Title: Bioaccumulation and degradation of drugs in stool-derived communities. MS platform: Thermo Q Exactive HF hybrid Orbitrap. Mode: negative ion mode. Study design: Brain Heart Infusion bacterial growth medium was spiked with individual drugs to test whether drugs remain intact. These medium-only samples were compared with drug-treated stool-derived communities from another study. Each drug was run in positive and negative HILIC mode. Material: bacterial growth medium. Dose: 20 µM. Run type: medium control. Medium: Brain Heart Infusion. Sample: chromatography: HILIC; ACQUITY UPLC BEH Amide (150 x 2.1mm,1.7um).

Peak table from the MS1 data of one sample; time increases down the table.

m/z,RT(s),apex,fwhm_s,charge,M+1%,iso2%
203.997,70,4.8e5,8,-,-,-
201.051,70,2.4e5,6,-,-,-
238.049,70,2.1e5,7,-,-,-
179.038,70,3.1e5,11,-,-,-
527.227,70,2.0e5,11,-,-,-
89.039,70,5.7e5,5,-,-,-
327.029,70,2.2e5,10,-,-,-
89.021,70,1.6e5,5,-,-,-
279.018,70,1.5e5,7,-,-,-
211.072,71,1.4e6,5,-,-,-
175.061,71,6.1e5,11,-,-,-
376.165,71,5.1e5,14,1,27,29
182.093,71,3.1e5,6,-,-,-
157.011,71,2.8e5,6,-,-,-
502.231,71,2.3e5,4,-,-,-
326.111,71,1.6e5,6,-,-,-
362.111,71,1.3e5,7,-,-,-
310.097,71,2.8e5,7,-,-,-
80.916,72,8.2e5,2,-,-,-
78.918,72,9.6e5,2,-,-,-
258.092,72,3.0e5,7,-,-,-
199.072,72,1.3e5,12,-,-,-
213.124,72,7.4e5,14,-,-,-
226.120,72,4.5e5,9,-,-,-
171.946,72,4.1e5,14,-,-,-
335.092,72,2.4e5,10,-,-,-
300.119,72,1.8e5,10,-,-,-
154.098,72,1.3e5,9,-,-,-
130.050,73,9.3e5,2,-,-,-
89.039,73,5.3e5,8,-,-,-
364.152,73,1.9e5,8,-,-,-
164.035,73,1.9e5,7,-,-,-
389.147,73,1.6e5,8,-,-,-
185.056,73,1.4e5,9,-,-,-
319.945,73,1.6e5,4,-,-,-
160.051,73,1.5e5,6,-,-,-
239.077,74,1.8e5,6,-,-,-
317.948,74,1.6e5,5,-,-,-
204.041,74,1.2e6,6,1,11,-
115.920,74,9.5e5,15,-,-,-
